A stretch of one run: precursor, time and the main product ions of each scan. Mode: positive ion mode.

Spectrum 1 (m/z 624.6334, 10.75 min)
200.9524 27
216.9268 20
218.9180 31
226.9568 30
311.2957 20
312.3045 25
341.3582 22
492.5541 17
622.0373 26
624.6348 100

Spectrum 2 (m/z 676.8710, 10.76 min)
120.0929 31
184.0749 30
200.9523 100
242.9352 30
271.9898 37
303.2254 30
305.1484 33
309.9929 31
336.9303 62
437.2914 32

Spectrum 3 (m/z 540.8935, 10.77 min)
129.9885 22
134.0210 22
135.0056 44
158.9632 25
185.1217 20
200.9534 100
281.0608 21
283.1031 20
405.2958 23
538.6002 24

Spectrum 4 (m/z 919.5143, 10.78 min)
158.9639 20
158.9808 9
226.9545 100
294.9425 19
336.9328 8
444.9448 8
583.8788 8
647.5684 11
647.8859 8
888.6719 8

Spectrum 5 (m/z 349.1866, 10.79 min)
119.0070 10
143.9560 7
219.9823 7
233.0890 8
233.1163 8
235.1292 13
264.2632 9
347.1684 6
347.2129 8
349.1851 100

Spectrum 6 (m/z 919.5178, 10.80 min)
90.9751 23
158.9639 33
202.9935 16
226.9536 100
227.9558 28
294.9455 33
295.9573 18
362.9366 19
760.8161 23
764.3334 18

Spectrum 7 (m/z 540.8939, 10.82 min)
135.0089 21
165.0552 20
200.9542 100
251.2691 19
282.3144 22
300.2937 19
334.1255 18
335.8593 21
471.4397 18
494.5450 30

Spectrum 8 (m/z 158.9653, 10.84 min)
118.0536 56
118.0736 64
144.0802 48
145.0925 41
146.0831 100

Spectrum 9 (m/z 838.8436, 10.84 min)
226.9530 65
294.9474 26
313.1088 13
362.9292 62
392.0832 13
430.9171 100
431.9268 28
498.9065 49
753.2485 19
770.5233 28

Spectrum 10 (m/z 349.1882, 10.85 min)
123.0862 34
291.1187 17
349.1865 100

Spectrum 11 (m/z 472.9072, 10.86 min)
129.9886 36
132.9862 28
135.0028 55
158.9673 37
197.9750 29
200.9561 100
209.0753 29
227.9612 29
309.2085 34
470.5067 28

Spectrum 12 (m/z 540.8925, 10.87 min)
129.9875 17
135.0050 35
150.1241 18
158.9657 17
200.9545 100
226.9500 32
350.2307 21
398.8947 17
511.2586 17
537.6053 18

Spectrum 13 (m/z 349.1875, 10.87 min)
158.9657 17
184.0732 16
211.0916 11
262.2612 15
265.3287 4
295.1599 11
345.1800 4
349.1846 100

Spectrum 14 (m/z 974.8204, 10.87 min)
265.9710 55
337.9525 28
362.9343 100
430.9149 64
434.9390 32
469.9328 30
498.9026 45
566.8951 76
647.5617 36
723.6510 27

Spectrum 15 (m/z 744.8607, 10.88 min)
186.1249 36
200.9513 54
336.9347 89
404.9286 55
406.9643 34
469.9300 61
472.9135 100
473.9103 36
474.9372 39
540.8776 62

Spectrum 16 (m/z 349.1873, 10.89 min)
161.1260 18
220.1801 13
237.1415 23
248.1149 17
255.1358 8
305.1588 22
319.1277 16
349.1892 100

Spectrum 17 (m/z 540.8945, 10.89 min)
129.9884 35
135.0011 31
158.9688 42
200.9562 100
226.9518 30
265.2736 31
270.9717 27
295.1565 19
420.8599 18
537.6132 24

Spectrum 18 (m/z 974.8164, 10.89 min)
158.9680 53
226.9515 78
362.9271 24
430.9203 100
480.5623 32
498.9057 56
566.8974 34
634.8906 28
702.8655 35
807.8018 30

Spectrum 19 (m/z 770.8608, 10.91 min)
90.9765 14
158.9648 35
184.0761 30
226.9536 100
294.9397 23
362.9288 69
364.9281 14
397.1913 15
430.9138 49
629.5505 16

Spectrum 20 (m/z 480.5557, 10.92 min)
140.9559 9
158.9632 10
165.0936 10
208.9515 12
215.0716 8
283.3208 7
345.1948 9
414.2677 7
478.4225 10
480.5556 100

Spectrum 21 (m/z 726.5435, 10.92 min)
164.0108 49
279.2752 55
337.2784 66
338.2770 45
339.2932 56
390.2793 60
585.5239 38
685.4542 100
686.4499 72
724.5433 50

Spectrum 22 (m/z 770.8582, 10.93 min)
158.9660 14
184.0756 28
226.9525 100
228.9539 16
294.9386 22
362.9289 42
430.9199 43
431.9161 10
633.5341 17
768.5081 12

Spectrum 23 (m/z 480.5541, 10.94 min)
173.0217 26
186.8996 24
200.2045 26
230.0604 24
278.0659 19
289.1796 25
298.8780 23
413.2596 25
438.8785 26
480.5529 100

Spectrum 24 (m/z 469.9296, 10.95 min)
129.9900 100
158.9669 34
172.1145 32
200.9561 58
226.9467 32
267.1115 50
307.2344 33
310.3469 35
467.3047 51
467.5500 39

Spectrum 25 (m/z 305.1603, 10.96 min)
91.0539 85
129.9876 45
160.0340 41
197.0798 27
212.2405 100
214.2522 30
275.1234 29
289.1491 28
289.1762 34
292.9995 35

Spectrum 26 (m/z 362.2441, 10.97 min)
90.9772 11
123.0950 11
158.9671 34
226.9537 22
268.3098 14
278.9062 12
300.8891 10
303.1526 9
344.2242 9
362.2458 100

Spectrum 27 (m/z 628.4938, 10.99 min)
135.0025 4
150.1265 4
158.9650 4
226.9542 12
340.3568 8
425.9091 4
560.5067 100
561.5107 38
562.5127 14
625.6351 8

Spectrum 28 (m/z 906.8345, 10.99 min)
158.9643 23
226.9526 70
283.0159 76
362.9313 100
430.9159 88
431.9290 23
451.2388 23
498.9048 65
560.5063 44
561.5082 32

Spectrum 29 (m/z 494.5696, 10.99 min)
146.9853 6
172.1119 8
282.3301 9
310.9011 7
357.1587 9
378.8920 7
429.3456 7
461.2839 7
492.0255 7
494.5700 100

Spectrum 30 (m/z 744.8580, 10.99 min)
226.9554 100
336.9346 36
362.9374 35
406.9550 35
469.9285 37
472.9158 59
502.4767 36
540.8973 38
560.5046 35
575.7839 45

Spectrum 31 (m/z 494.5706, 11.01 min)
108.0926 4
151.1304 4
242.2873 7
266.8968 4
270.3119 3
372.8766 5
389.1725 4
441.5384 3
477.5653 5
494.5695 100

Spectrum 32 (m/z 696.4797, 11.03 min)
216.9248 7
226.9548 12
309.9894 6
378.9153 7
438.7909 7
560.5060 100
561.5113 29
561.5889 7
562.5061 7
694.5574 9

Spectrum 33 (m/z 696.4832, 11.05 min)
226.9529 18
265.9580 13
270.9808 10
322.9110 10
336.9215 14
337.2833 10
352.9016 12
560.5038 100
561.5104 45
693.4445 12

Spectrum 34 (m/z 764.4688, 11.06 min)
158.9643 83
164.0094 49
184.0761 31
226.9551 100
361.3156 23
378.9075 24
422.8883 45
496.5985 28
560.5045 47
561.4973 32

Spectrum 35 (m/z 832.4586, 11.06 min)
138.0669 18
158.9707 30
181.0902 21
184.0752 32
226.9516 100
287.9727 21
362.2771 18
478.9189 18
499.9174 19
560.4995 25

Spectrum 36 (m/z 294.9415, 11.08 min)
92.0641 13
129.9876 41
158.9666 100
170.1151 19
280.0974 31

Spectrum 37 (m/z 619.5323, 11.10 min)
200.9655 9
206.1646 7
226.9528 14
230.9276 8
261.1151 9
285.9297 8
325.1393 8
617.1441 10
617.4623 8
619.5333 100

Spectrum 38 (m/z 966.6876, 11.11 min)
362.9301 28
363.9571 27
406.9603 27
430.9264 63
488.8654 27
494.5760 28
556.8768 28
619.5170 39
692.8434 27
966.6985 100

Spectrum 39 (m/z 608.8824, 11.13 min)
147.0625 13
197.9776 13
200.9525 100
226.9512 41
239.9418 13
267.9774 13
270.9740 38
276.9420 13
290.8845 13
606.3804 14

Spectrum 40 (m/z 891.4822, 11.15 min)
158.9661 14
200.9525 11
226.9531 100
343.1714 8
352.8913 9
367.1801 12
430.9166 12
430.9512 9
494.5693 11
719.4277 8

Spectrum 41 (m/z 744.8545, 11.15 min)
184.0698 60
200.9533 72
226.9493 63
270.9814 87
336.9352 100
404.9132 75
430.9388 40
465.2445 39
494.5613 47
744.8513 41

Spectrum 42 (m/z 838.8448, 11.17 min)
173.0767 16
226.9548 84
227.9541 17
294.9451 25
362.9312 100
430.9173 72
498.9039 50
566.9006 23
619.5299 23
771.5251 16

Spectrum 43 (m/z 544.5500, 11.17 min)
135.0047 63
226.9527 100
233.1133 50
247.0940 47
255.1168 47
279.1190 55
331.2324 49
363.2209 54
419.3914 53
501.2194 55

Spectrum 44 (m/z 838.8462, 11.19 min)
149.9754 11
198.9618 14
226.9526 38
294.9412 15
362.9313 73
430.9196 100
432.9242 15
498.9082 29
653.5567 11
709.9944 11

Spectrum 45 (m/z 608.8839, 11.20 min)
132.9839 14
135.0043 31
158.9669 13
200.9525 100
223.1015 14
226.9528 31
270.9839 18
282.2799 13
336.9435 15
466.8746 13

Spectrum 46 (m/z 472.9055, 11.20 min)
135.0048 23
158.9682 15
197.9793 19
200.9536 100
226.9547 34
297.3317 18
336.9215 18
432.4150 20
471.3199 18
471.3705 23

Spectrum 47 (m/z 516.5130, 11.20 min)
107.9648 100
189.0552 35
226.9529 37
230.9306 27
381.3052 29
420.9048 44
496.2859 35
514.2690 29
514.5399 35
516.5114 59

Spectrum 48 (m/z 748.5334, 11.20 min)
164.0111 100
202.9567 28
268.9459 29
270.9826 40
336.9309 27
495.5723 34
620.5272 41
705.4840 45
709.3929 44
748.5262 75

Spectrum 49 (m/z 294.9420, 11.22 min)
74.0200 13
105.0784 38
158.9657 100
266.1593 21
282.1896 37

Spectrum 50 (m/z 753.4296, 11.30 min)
120.9603 28
125.0013 26
132.9862 28
158.9628 26
226.9572 27
685.4477 100
686.4439 65
687.4445 38
707.4937 28
711.3737 27

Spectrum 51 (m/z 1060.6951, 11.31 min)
226.9583 56
265.9677 26
362.9343 30
397.1794 25
540.8900 23
685.4402 28
992.7238 100
993.7073 84
994.7298 44
995.7238 28

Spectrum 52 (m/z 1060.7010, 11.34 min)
158.9682 28
226.9556 44
270.9798 25
608.8958 25
720.8751 26
931.7255 34
992.7205 100
993.7185 51
996.8105 26
1014.7100 40

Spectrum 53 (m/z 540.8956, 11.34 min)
109.1005 30
129.9889 64
130.9947 31
158.9675 39
200.9534 100
205.1229 28
226.9540 26
267.0724 28
289.1661 34
333.2856 39

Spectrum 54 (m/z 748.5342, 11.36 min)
158.9642 45
164.0092 44
184.0740 48
200.9528 100
270.9762 35
336.9283 62
404.9197 43
705.4875 51
709.3866 42
746.5113 46

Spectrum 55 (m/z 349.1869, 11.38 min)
333.1548 21
347.2092 25
349.1853 100

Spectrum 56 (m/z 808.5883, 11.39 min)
135.1050 18
150.1283 100
184.0764 23
208.0004 14
226.9486 33
265.9654 18
362.9243 23
401.9305 20
472.9057 27
808.5899 21

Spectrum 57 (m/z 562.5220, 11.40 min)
158.9663 6
226.9539 19
265.1148 9
295.1497 7
357.1625 7
420.9987 7
481.2780 7
559.4073 7
560.5046 7
562.5201 100

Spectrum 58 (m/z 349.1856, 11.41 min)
107.9643 25
142.9596 31
226.0362 27
226.1349 22
228.0454 32
235.0865 24
335.6661 4
347.1647 25
349.1859 100

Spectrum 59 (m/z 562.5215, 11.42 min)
150.1290 10
158.9657 16
165.1677 9
204.9320 9
226.9522 16
242.9507 9
279.1588 9
429.2177 9
560.5488 15
562.5221 100

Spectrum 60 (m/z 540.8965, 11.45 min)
135.0033 59
200.9552 100
222.9678 18
226.9606 20
241.9219 15
266.2892 19
270.9812 22
402.8514 17
505.8282 15
522.5273 55

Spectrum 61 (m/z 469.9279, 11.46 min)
129.9927 100
153.0522 28
158.9666 53
200.9571 28
215.0891 35
242.2842 28
265.9645 27
269.9324 29
384.2842 28
467.5715 30

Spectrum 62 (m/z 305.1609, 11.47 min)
91.0532 100
197.9776 31
212.2389 94
275.1598 33
303.1700 44
305.1587 50

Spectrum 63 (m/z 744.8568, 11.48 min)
158.9627 63
184.0715 40
200.9534 100
226.9539 60
265.9636 41
270.9848 70
336.9338 93
337.9342 52
404.9154 43
606.5503 32

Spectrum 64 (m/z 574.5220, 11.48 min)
150.1339 25
201.9542 26
207.0944 26
226.9917 25
301.2187 26
371.1741 22
411.1787 29
420.8558 24
571.4845 24
574.5246 100

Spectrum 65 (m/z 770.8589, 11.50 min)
158.9676 9
226.9529 100
227.9553 18
294.9403 17
323.9311 8
362.9281 59
362.9680 8
430.9171 36
532.8433 7
574.5143 7

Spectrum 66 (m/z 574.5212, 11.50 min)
129.9869 19
136.1142 29
150.1297 25
226.9547 25
234.9950 18
244.9806 20
311.9407 18
345.9051 18
513.3713 20
574.5196 100

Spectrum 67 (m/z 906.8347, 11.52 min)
200.9543 18
226.9543 68
283.0293 23
334.9482 16
362.9291 71
430.9167 100
498.9096 62
566.9033 41
634.8875 17
686.7696 17

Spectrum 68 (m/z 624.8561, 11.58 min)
124.0485 39
158.9642 38
200.9599 37
216.9244 100
226.9541 51
254.2862 38
255.2885 40
434.8934 52
539.5994 39
623.0422 45

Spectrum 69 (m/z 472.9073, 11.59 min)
129.9830 15
135.0028 45
172.1171 17
195.1011 16
200.9530 100
265.9661 19
270.9763 17
405.9171 18
432.4150 16
471.2956 16

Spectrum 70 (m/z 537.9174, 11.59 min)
129.9881 72
134.9997 26
197.9749 33
200.9536 100
226.9520 69
254.2846 21
265.9719 38
278.0029 25
286.9738 21
302.3094 35

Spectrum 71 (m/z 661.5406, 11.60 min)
158.9632 29
200.9527 23
204.0924 25
226.9518 37
255.9376 24
311.0135 23
321.2538 22
329.2396 21
348.1110 22
661.5364 100

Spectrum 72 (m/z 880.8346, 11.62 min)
226.9540 100
294.9411 60
362.9385 43
404.9203 54
430.9202 89
469.9263 97
474.9373 76
540.8987 54
603.5316 55
809.5813 56

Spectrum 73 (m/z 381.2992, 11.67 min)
140.1443 100
175.9635 57
193.0881 64
226.9557 49
246.9001 9
272.9720 67
300.9010 69
365.8123 16

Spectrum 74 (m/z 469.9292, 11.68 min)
129.9888 100
158.9883 22
198.9814 28
200.9534 80
226.9527 33
261.1215 26
293.1699 28
315.1688 27
351.3340 22
399.2008 28

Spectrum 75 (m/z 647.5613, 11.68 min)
158.9648 45
200.9547 22
226.9527 37
230.9397 32
404.9153 26
425.8434 25
636.6286 22
645.4974 24
645.5560 26
647.5628 100

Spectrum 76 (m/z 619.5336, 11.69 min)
158.9685 35
200.9588 54
264.2406 36
282.3100 35
341.6983 45
406.9723 37
617.4201 34
617.4692 37
617.5085 33
619.5370 100

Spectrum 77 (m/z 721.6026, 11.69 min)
129.9870 33
158.9682 34
164.0041 66
226.9541 96
242.9180 34
243.9499 60
379.2175 34
589.4938 39
682.4631 34
721.6005 100

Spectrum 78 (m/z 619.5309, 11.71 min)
158.9646 27
181.0822 24
226.9592 71
278.9827 25
279.2254 23
282.3201 23
366.9132 26
493.5586 23
616.3204 23
619.5340 100

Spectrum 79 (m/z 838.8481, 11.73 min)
226.9553 68
294.9426 25
362.9308 91
363.9268 18
430.9188 100
431.9165 21
498.9094 30
566.8976 10
771.5291 11
835.7563 10

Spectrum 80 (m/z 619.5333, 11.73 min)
200.9543 12
226.9522 27
242.9290 19
325.2039 10
363.2884 12
448.9377 12
584.3687 12
616.3896 11
617.4095 21
619.5354 100

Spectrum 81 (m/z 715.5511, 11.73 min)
158.9682 15
226.9575 20
240.9200 13
242.9942 13
243.9355 14
378.9230 21
645.5529 42
646.5482 46
647.5623 100
648.5656 45

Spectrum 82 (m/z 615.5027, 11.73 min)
179.0685 46
235.1353 39
242.9197 38
274.1439 39
339.1170 40
366.9056 42
415.8733 37
434.9043 40
613.4024 49
615.5024 100

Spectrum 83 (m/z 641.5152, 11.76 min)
129.9830 24
216.9173 24
226.9543 38
232.8976 25
291.2342 33
311.2908 37
367.1954 29
398.8947 32
639.4035 43
641.5148 100

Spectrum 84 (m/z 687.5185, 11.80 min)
158.9700 10
216.9348 9
226.9557 15
337.2431 9
619.2786 10
619.5333 100
620.5366 48
621.5373 18
685.4395 39
685.5898 12

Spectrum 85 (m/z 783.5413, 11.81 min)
150.1290 63
158.9691 55
184.0754 79
226.9527 83
338.9667 35
645.5442 54
646.5447 40
647.5627 100
648.5650 64
780.5923 42

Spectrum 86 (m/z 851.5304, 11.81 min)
158.9658 43
189.1412 30
226.9545 100
242.9337 34
362.9309 25
378.9051 28
379.9193 22
381.3132 23
647.5565 26
713.7699 23

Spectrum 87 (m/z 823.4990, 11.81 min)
158.9645 27
184.0767 33
226.9535 100
311.9302 21
362.9281 22
488.8258 24
490.8564 23
502.9140 22
619.5494 21
809.6016 21

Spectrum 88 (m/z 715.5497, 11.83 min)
226.9520 14
266.9749 9
310.9338 10
645.5467 10
646.5560 11
646.9086 10
647.5661 100
648.5670 60
648.8843 10
649.5720 26

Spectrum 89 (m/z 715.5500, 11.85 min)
197.0798 5
226.9552 16
263.1418 6
265.1472 6
310.9152 5
600.8162 5
645.5489 8
646.5622 7
647.5639 100
648.5652 32

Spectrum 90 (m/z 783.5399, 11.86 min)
90.9808 18
158.9684 30
184.0736 44
304.9703 18
362.9251 30
645.5347 18
647.5599 100
648.5713 73
649.5634 21
781.5326 20

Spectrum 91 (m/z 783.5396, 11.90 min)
122.0940 14
135.0020 15
200.9553 13
298.9227 14
310.9200 13
362.9275 13
439.2538 14
443.9295 13
647.5648 100
648.5684 55

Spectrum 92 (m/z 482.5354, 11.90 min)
100.0122 14
149.0458 15
166.9836 14
177.0979 15
178.1084 14
193.0909 15
238.1755 16
254.2906 16
464.5114 27
482.5369 100

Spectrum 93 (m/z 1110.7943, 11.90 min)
226.9543 100
278.1523 26
429.1106 24
620.5421 26
634.8883 51
647.5508 34
702.8811 29
770.8680 36
838.8515 63
906.8621 25

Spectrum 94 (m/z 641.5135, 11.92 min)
122.0990 25
129.9898 20
158.9632 37
158.9808 24
200.9543 33
284.1287 21
331.7252 21
372.1737 21
639.4236 33
641.5174 100

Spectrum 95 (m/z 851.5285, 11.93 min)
158.9668 21
188.1314 16
226.9519 100
227.9535 21
283.0261 12
406.9402 13
430.9141 17
514.9056 16
582.8879 14
647.5495 17

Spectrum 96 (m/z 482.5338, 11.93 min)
140.9601 11
158.9647 16
208.1353 14
226.9557 12
249.0971 11
255.2917 12
258.2767 20
315.1512 14
415.2729 13
482.5339 100

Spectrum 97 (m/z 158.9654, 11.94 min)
118.0645 36
131.0635 30
144.0858 36
145.0791 72
146.0829 100

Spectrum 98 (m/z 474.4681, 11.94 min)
107.9705 32
132.9851 29
135.0051 100
176.0770 29
200.9516 34
213.0770 35
270.9831 31
279.1323 24
429.2961 29
474.4668 42

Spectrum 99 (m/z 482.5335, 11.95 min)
202.1551 20
240.2718 20
254.2864 48
258.2782 38
259.2872 37
301.1393 19
464.5287 48
480.3224 19
480.5492 25
482.5301 100

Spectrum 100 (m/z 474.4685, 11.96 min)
132.9885 29
135.0063 100
136.0098 27
158.9607 33
200.9590 51
208.0980 27
305.2492 28
306.1505 33
370.8810 29
474.4673 36

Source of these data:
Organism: Homo sapiens
Mass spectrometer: maXis
Preparation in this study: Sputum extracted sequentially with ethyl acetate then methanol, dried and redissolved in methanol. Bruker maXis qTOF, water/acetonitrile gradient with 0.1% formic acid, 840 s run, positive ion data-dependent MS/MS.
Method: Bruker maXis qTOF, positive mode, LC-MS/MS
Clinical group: cystic fibrosis
Material: sputum
Extract: ethyl acetate then methanol
Dataset: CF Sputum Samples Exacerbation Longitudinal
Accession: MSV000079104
